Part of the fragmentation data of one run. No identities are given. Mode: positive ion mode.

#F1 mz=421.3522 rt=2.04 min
239.149:100 421.347:79 257.004:40 361.214:26 361.233:20 133.083:18 240.983:12 89.059:11 361.173:9 198.963:6

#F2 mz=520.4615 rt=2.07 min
503.256:100 520.459:77 447.193:35 313.120:20 184.073:15 100.113:12 433.154:5 502.324:4

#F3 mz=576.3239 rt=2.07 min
576.325:100 531.275:47 88.114:35 119.086:20 263.129:8 397.201:8 133.065:4 411.181:4 307.118:3

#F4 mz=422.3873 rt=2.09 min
422.384:100 195.122:23 239.146:12 405.258:10 327.036:7 255.229:5 149.023:5 377.337:5 377.321:5 362.235:4 88.113:4 321.196:4 133.085:3 405.338:3

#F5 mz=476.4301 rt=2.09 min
476.429:100 296.197:72 295.194:38 356.218:18 100.112:17 356.252:14 355.218:7 416.245:6 459.298:4 416.284:3 377.331:3

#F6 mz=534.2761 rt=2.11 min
433.153:100 534.274:69 377.089:23 489.211:6 321.027:6 245.000:5

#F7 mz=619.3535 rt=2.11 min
88.113:100 89.116:17 532.271:5

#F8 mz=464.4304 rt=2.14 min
464.428:100 88.113:99 292.298:97 310.313:54 446.303:47 429.337:20 390.274:13 401.339:12 447.349:11 411.326:10 372.093:9 281.056:8 356.067:8 298.086:7

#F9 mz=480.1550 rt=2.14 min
281.051:100 223.063:56 463.132:46 297.084:43 371.102:37 207.031:37 355.068:29 266.997:16 445.121:15 149.044:10 480.156:7 167.054:7 265.019:6 429.091:6

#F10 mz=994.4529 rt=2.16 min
489.214:100 994.450:47 506.240:38 433.155:33 546.350:29 377.091:25 977.413:21 865.302:12 487.264:4 865.285:4

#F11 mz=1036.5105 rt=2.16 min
531.273:100 1036.508:52 548.298:48 397.200:6 547.270:5

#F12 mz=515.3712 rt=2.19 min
515.370:100 265.177:19 247.167:15 273.181:12 291.191:7 455.175:3 444.399:3 323.218:3 411.176:3 456.296:2 498.424:2 395.253:2 263.162:2 293.214:2

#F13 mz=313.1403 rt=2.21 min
295.195:100 149.024:87 91.055:62 205.086:24 121.027:5

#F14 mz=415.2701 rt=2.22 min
295.195:100 355.217:20

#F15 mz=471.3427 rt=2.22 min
471.343:100 310.171:12 413.262:5 413.280:4 411.107:1 370.183:1 351.204:1 411.226:1 411.255:1 247.115:1 80.955:1

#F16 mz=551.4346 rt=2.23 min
534.292:100 551.431:83 295.195:75 119.086:26 184.073:22 237.163:10 310.134:9 506.355:9 238.167:8 120.089:8 414.202:7 491.270:5 507.369:4 533.461:4

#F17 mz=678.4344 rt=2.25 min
678.438:100 184.072:24 618.179:9 660.434:6 546.373:5 620.411:3 676.372:2 88.110:1

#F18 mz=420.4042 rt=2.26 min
88.113:100 420.402:75 171.137:18 402.338:11 313.005:8 403.301:7 385.297:6 355.082:4

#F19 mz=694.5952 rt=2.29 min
694.597:100 579.532:26 634.441:14 100.113:11 636.429:5 184.071:5 634.303:2 546.353:2 595.490:2 279.232:2 677.537:1 677.480:1

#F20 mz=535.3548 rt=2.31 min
524.370:100 535.355:68 487.280:29 506.362:15 184.072:12 104.107:8 341.298:6 195.057:5 490.324:5 363.173:5

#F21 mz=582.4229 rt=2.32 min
524.371:100 582.423:14 184.072:11 506.361:7

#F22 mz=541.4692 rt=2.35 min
327.202:100 328.205:96 524.424:37 133.086:34 89.061:18 177.112:16 134.089:9 178.116:6 283.177:4 221.136:4

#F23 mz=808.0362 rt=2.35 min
546.352:100 808.032:25 487.279:23

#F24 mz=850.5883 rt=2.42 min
850.589:100 546.354:43 465.236:11 487.280:9 568.333:6 791.443:2

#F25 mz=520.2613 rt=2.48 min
503.231:100 377.093:93 433.150:38 321.030:34 520.256:31 147.021:6 503.409:6

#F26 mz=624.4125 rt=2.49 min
624.412:100 571.465:22 59.065:19 562.303:8 525.388:5 184.074:4 564.338:4 459.219:3 309.211:3 607.442:3 589.515:3 562.330:3 293.149:3 508.291:3

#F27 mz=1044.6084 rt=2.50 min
637.304:100 654.331:46 1044.605:24 581.241:11 391.283:7 408.367:6

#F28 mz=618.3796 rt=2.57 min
618.377:100 88.114:29 531.273:6 338.240:1 119.086:1

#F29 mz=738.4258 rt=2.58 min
738.421:100 102.129:25 637.303:10 581.242:4 100.113:2

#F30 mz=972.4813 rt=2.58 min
637.304:100 654.331:28 972.479:26 581.241:16

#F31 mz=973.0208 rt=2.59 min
637.305:100 638.309:50 654.330:26 581.243:17 655.335:13 582.245:7

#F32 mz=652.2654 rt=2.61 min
635.286:100 579.216:11 637.313:5 644.313:4

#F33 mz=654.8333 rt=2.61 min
637.304:100 581.242:52 638.310:32 525.180:16 582.247:11 337.024:5 393.087:5

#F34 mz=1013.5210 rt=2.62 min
736.409:100 637.306:94 1013.516:45 974.925:31 654.332:21 659.286:12 581.241:12 376.319:9 377.320:5 893.257:4

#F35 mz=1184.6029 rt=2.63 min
531.274:100 1184.597:49 637.304:12 548.302:10 397.200:6 654.331:4

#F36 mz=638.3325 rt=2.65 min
582.246:100 526.184:28 581.242:15 337.025:8 525.181:7 393.085:6 394.091:5 470.123:4

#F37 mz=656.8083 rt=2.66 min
639.311:100 637.306:70 583.246:34 581.241:29 656.807:23 654.335:11 582.245:10 527.185:8 525.185:7

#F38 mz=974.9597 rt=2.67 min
637.303:100 974.955:75 659.288:72 654.329:16 581.241:15 638.308:8 639.309:8 966.447:8

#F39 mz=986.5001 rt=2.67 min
682.358:100 637.300:83 986.493:49 659.275:23 660.277:20 654.339:16 675.257:14 926.429:13 350.330:12 677.308:11 676.258:11 350.209:10 581.225:10 655.324:9

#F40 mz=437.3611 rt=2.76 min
392.288:100 149.023:81 420.259:44 150.027:35 256.964:34 167.034:15 280.164:12 391.285:11 377.086:8 419.352:8 377.196:8 168.035:6 279.158:6 420.316:5

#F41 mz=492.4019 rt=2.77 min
102.128:100 492.401:66 433.270:14 475.296:14 363.170:11 419.231:10 163.015:9 391.285:8 100.114:6 307.111:5 86.097:4 251.045:4

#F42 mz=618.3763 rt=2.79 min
618.377:100 88.113:44 531.271:7

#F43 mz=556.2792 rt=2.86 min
373.100:100 539.254:81 357.067:66 371.101:34 355.070:23 223.064:20 372.102:19 356.072:16 159.080:15 283.050:15 268.997:13 539.145:13 225.062:12 266.999:12

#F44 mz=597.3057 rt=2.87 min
597.307:100 59.063:13 562.490:9 579.492:6 455.132:6 537.277:5 281.245:5 561.482:4 317.271:4 544.477:2 580.498:2 403.214:1 537.313:1 579.457:1

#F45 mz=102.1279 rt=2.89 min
102.130:100 60.047:47 60.084:31 58.067:2

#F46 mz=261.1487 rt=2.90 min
98.974:100 140.005:78 201.103:59 141.041:57 141.002:56 220.102:51 200.977:39 140.983:37 201.118:29 201.130:29 159.035:26 200.999:20 201.061:20

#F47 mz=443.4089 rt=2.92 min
407.386:100 443.403:85 323.224:75 408.263:39 265.252:25 309.207:20 283.261:19 383.242:18 425.396:14 165.160:13 111.114:12 263.233:11 339.009:10 287.267:10

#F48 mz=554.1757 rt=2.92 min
371.102:100 355.070:80 223.063:29 281.051:26 266.999:23 554.174:23 207.032:13 537.148:10 297.082:7 519.139:4 341.016:4

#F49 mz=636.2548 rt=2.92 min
636.256:100 525.012:31 100.113:27 463.000:18 541.045:16 446.964:9 384.949:3 541.068:3 554.255:3 634.215:2 495.411:2 355.214:2 356.219:1 619.109:1

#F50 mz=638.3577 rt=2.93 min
638.360:100 100.113:39 527.019:17 582.251:17 543.042:15 539.251:9 465.010:7 553.243:4 553.268:4 159.079:4 448.959:4 526.016:3 464.004:3 83.089:3

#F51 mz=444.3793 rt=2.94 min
444.380:100 59.063:38 427.303:8 408.403:6 315.173:5 399.268:4 324.236:3 311.292:3 227.128:3 345.352:3 283.278:2 409.373:2 391.363:2 185.120:2

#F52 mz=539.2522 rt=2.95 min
357.065:100 373.099:92 159.079:55 371.099:39 175.015:31 355.068:28 281.056:26 522.437:25 209.030:23 266.996:22 268.990:18 223.064:17 504.402:16 73.047:15

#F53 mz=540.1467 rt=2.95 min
523.097:100 523.420:45 374.100:44 400.993:34 523.448:31 373.105:27 400.973:23 505.419:22 160.078:18 372.106:16 357.070:16 105.031:13 225.062:13 487.411:12

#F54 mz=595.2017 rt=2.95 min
595.205:100 59.063:17 577.483:11 560.464:8 560.483:7 578.480:4 524.444:2 578.493:1 559.469:1 542.464:1 523.452:1 88.109:1

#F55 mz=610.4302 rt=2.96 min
610.430:100 417.372:64 151.075:28 557.381:21 482.379:8 593.394:5 575.467:5 434.371:3 593.471:3 355.071:3 175.073:3

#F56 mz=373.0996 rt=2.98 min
357.070:100 268.995:57 373.102:31 252.956:19 73.047:17 356.111:16 328.024:9 283.045:9 267.995:8 266.994:6 329.040:5

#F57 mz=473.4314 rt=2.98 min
413.265:100 88.113:76 473.429:53 59.062:6

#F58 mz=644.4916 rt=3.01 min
644.491:100 459.280:16 435.170:12 545.282:9 531.265:8 133.086:5 177.113:3 627.473:3 114.067:2 531.291:2 119.083:2 281.249:1 265.167:1 371.219:1

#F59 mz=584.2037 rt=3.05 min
584.200:100 525.332:76 549.448:70 567.471:63 220.180:60 525.346:58 497.282:58 100.114:43 177.126:42 521.466:35 524.225:31 279.231:30 524.127:30 351.207:24

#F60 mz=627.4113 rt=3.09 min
219.174:100 432.385:19 237.120:14 413.270:12 416.040:9 433.390:9 568.370:8 166.090:5 610.398:5 203.153:5 59.064:4

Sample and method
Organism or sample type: Rattus norvegicus
Sample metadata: material: plasma; method: RP LC-QTOF
Project: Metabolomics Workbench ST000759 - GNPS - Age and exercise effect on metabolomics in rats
